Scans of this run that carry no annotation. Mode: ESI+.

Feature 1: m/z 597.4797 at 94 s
below 5%:
459.248 / 459.357 / 479.252 / 497.343 / 497.360 / 498.306 / 498.360 / 517.326 / 517.381 / 577.369
5-20%:
104.108 / 184.071 / 195.035 / 403.189 / 498.342 / 517.355 / 535.304 / 579.443 / 580.174
above 20% of base peak:
59.062 / 535.285 / 597.486

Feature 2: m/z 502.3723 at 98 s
below 5%:
89.062 / 161.018 / 177.112 / 335.255 / 399.251 / 399.273
5-20%:
104.109 / 121.064 / 133.086 / 165.092 / 209.117 / 247.208 / 291.232 / 313.276
above 20% of base peak:
359.206 / 443.274 / 485.346

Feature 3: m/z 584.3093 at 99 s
below 5%:
104.109 / 133.087 / 184.072 / 371.060 / 372.045 / 372.061 / 389.065 / 390.070 / 421.226 / 479.338 / 496.334 / 524.328 / 549.447 / 566.097 / 567.442 / 582.453
5-20%:
195.036 / 196.039 / 371.227
above 20% of base peak:
497.346 / 525.235 / 584.312

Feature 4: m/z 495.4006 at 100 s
below 5%:
104.104 / 195.035 / 230.028 / 375.212 / 459.376
5-20%:
147.020 / 165.029 / 183.044 / 365.170 / 393.156 / 435.184 / 436.159 / 441.370 / 477.362 / 477.414 / 478.210
above 20% of base peak:
184.074 / 217.019 / 229.004 / 375.185 / 436.181 / 477.392

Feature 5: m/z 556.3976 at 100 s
below 5%:
104.108 / 185.077 / 405.377 / 415.283 / 457.405 / 467.395
5-20%:
184.075 / 391.357 / 480.333 / 485.403 / 497.342 / 526.307 / 556.403
above 20% of base peak:
498.345 / 503.411 / 521.418 / 539.430

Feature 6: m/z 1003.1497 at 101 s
below 5%:
104.109 / 184.075 / 459.252 / 497.334 / 497.353 / 497.370 / 518.339 / 522.439 / 991.658 / 992.690
5-20%:
496.327 / 496.350 / 518.316 / 519.331 / 991.687 / 992.648
above 20% of base peak:
1003.149

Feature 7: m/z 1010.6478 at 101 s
below 5%:
104.107 / 459.244 / 496.331 / 496.370 / 510.358 / 519.325 / 534.287 / 544.325 / 544.352 / 545.401 / 926.525 / 991.684
5-20%:
762.985
above 20% of base peak:
518.322 / 1010.646

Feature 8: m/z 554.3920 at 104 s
below 5%:
104.108
5-20%:
184.073 / 478.328 / 554.388
above 20% of base peak:
496.340

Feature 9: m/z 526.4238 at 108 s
below 5%:
85.100 / 104.125 / 105.112 / 177.126 / 186.067 / 186.085 / 239.154 / 249.183 / 341.300 / 468.289 / 491.375 / 491.386 / 508.339 / 509.439
5-20%:
89.060 / 133.089 / 465.379
above 20% of base peak:
327.205 / 509.404 / 526.431

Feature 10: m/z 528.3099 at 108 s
below 5%:
131.009
5-20%:
59.063 / 104.107 / 329.202 / 339.286 / 425.263 / 469.275 / 469.311 / 498.783 / 511.421
above 20% of base peak:
469.295 / 528.315

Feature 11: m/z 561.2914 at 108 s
below 5%:
134.993 / 501.188 / 544.397
5-20%:
59.063 / 104.106 / 105.107 / 281.171 / 337.234 / 367.212 / 441.195 / 501.244 / 544.433 / 559.495
above 20% of base peak:
502.240

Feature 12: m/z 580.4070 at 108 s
5-20%:
184.074 / 504.350 / 580.407
above 20% of base peak:
522.356

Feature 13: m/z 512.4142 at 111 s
below 5%:
86.097 / 125.001 / 257.251 / 265.213 / 391.986 / 431.383 / 494.369
5-20%:
89.061 / 133.085 / 177.114 / 327.203 / 441.375 / 459.376 / 494.343
above 20% of base peak:
184.073 / 185.077 / 186.077 / 477.395 / 495.398 / 512.409

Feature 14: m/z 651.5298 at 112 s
below 5%:
104.109 / 195.030 / 457.291 / 457.310 / 471.390 / 485.249 / 485.272 / 522.345 / 523.360 / 544.327 / 554.470 / 561.307 / 593.478 / 593.503 / 633.400 / 634.479 / 634.523
5-20%:
59.063 / 184.075 / 457.336 / 544.349
above 20% of base peak:
651.529

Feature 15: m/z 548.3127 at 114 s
below 5%:
86.096 / 104.108 / 124.999 / 162.957 / 323.277 / 324.280 / 327.285 / 354.269 / 427.019 / 428.017 / 488.040 / 489.276 / 490.283 / 530.347 / 546.546
5-20%:
195.036 / 530.367
above 20% of base peak:
184.073 / 489.243 / 548.313

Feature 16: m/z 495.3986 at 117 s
5-20%:
59.063 / 195.037 / 229.001 / 301.134 / 317.253 / 319.188 / 347.299 / 375.005 / 377.155 / 417.381 / 423.358 / 431.389 / 435.173 / 436.168 / 441.417 / 477.189
above 20% of base peak:
217.022 / 301.076 / 441.375 / 459.387 / 477.391 / 495.402

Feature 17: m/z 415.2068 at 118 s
below 5%:
59.064 / 136.934 / 155.067 / 184.074 / 184.081 / 189.023 / 195.037 / 217.029 / 256.967 / 294.991 / 301.146 / 303.089 / 309.219 / 310.215 / 337.205 / 397.309
5-20%:
192.955 / 240.103 / 275.159 / 319.199 / 398.308
above 20% of base peak:
415.209

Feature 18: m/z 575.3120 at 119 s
below 5%:
59.071 / 195.038 / 321.207 / 373.338 / 455.122 / 471.763 / 493.365 / 514.234 / 515.330 / 517.355 / 557.484
5-20%:
59.062 / 232.987 / 319.203 / 473.173 / 557.441
above 20% of base peak:
515.234 / 575.311

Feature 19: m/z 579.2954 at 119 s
below 5%:
239.001 / 385.276 / 435.163 / 436.169 / 450.153 / 465.176 / 480.308 / 480.331 / 480.356 / 519.245 / 519.266 / 521.344 / 570.418
5-20%:
59.063 / 217.017 / 325.216 / 355.216 / 385.299 / 435.177 / 519.229 / 519.257
above 20% of base peak:
579.296

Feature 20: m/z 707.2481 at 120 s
below 5%:
217.019 / 513.361
5-20%:
232.985 / 324.904 / 445.026
above 20% of base peak:
427.011 / 457.149 / 513.220 / 707.247

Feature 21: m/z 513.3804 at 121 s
below 5%:
393.179 / 495.352 / 496.396
5-20%:
184.071 / 185.077 / 186.080 / 232.984 / 319.195
above 20% of base peak:
457.153

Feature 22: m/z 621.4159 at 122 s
below 5%:
100.111 / 195.039 / 259.016 / 439.162 / 522.418 / 561.257 / 561.346 / 563.216 / 604.499
5-20%:
184.074 / 213.050 / 341.192 / 427.016 / 465.173 / 466.180 / 517.177 / 522.247 / 522.354 / 561.383 / 563.424 / 604.467
above 20% of base peak:
621.412

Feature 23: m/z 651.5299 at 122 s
below 5%:
184.071 / 195.035 / 217.023 / 281.023 / 371.687 / 457.302 / 457.326 / 457.353 / 462.315 / 474.258 / 511.347 / 532.332 / 591.273 / 591.356 / 595.276 / 615.158 / 634.341 / 649.311
5-20%:
59.064 / 510.367 / 591.303
above 20% of base peak:
651.531

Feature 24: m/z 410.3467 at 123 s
5-20%:
57.074 / 151.075 / 152.080 / 165.090 / 166.093 / 177.092 / 178.098 / 191.107 / 192.112 / 195.108 / 247.173 / 261.143 / 276.213 / 279.161 / 280.214 / 294.221 / 308.229 / 375.250 / 393.244
above 20% of base peak:
59.062 / 149.023 / 393.230

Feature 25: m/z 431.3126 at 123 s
below 5%:
116.969 / 134.984 / 279.222 / 371.216 / 396.313 / 403.358 / 413.300 / 413.336 / 413.374
5-20%:
195.036 / 237.084
above 20% of base peak:
431.312

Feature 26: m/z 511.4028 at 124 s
below 5%:
86.098 / 509.727
5-20%:
105.110 / 125.000 / 328.294
above 20% of base peak:
104.108 / 184.074 / 185.077 / 493.349

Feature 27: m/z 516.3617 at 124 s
below 5%:
161.020 / 184.072 / 185.074 / 333.297 / 335.998 / 439.271 / 457.321 / 511.342
5-20%:
104.109 / 327.295 / 413.261 / 457.305
above 20% of base peak:
457.282 / 516.360

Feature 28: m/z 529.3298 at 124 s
below 5%:
104.108 / 162.945 / 184.080 / 217.034 / 327.294 / 335.123 / 445.191 / 469.249 / 471.296 / 473.106 / 473.145 / 490.836 / 492.347 / 493.385 / 499.827
5-20%:
335.221 / 473.127 / 492.356
above 20% of base peak:
529.330

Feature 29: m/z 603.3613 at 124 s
below 5%:
59.063 / 134.974 / 217.029 / 409.003 / 409.306 / 409.325
5-20%:
116.969 / 409.350 / 543.203
above 20% of base peak:
195.036

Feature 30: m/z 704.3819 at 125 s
5-20%:
184.073 / 492.345 / 704.388
above 20% of base peak:
510.357

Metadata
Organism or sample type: Homo sapiens
Sample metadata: material: blood plasma; clinical group: treatment-resistant depression; method: QTOF positive mode; treatment: electroconvulsive therapy; time: baseline before first ECT
Title: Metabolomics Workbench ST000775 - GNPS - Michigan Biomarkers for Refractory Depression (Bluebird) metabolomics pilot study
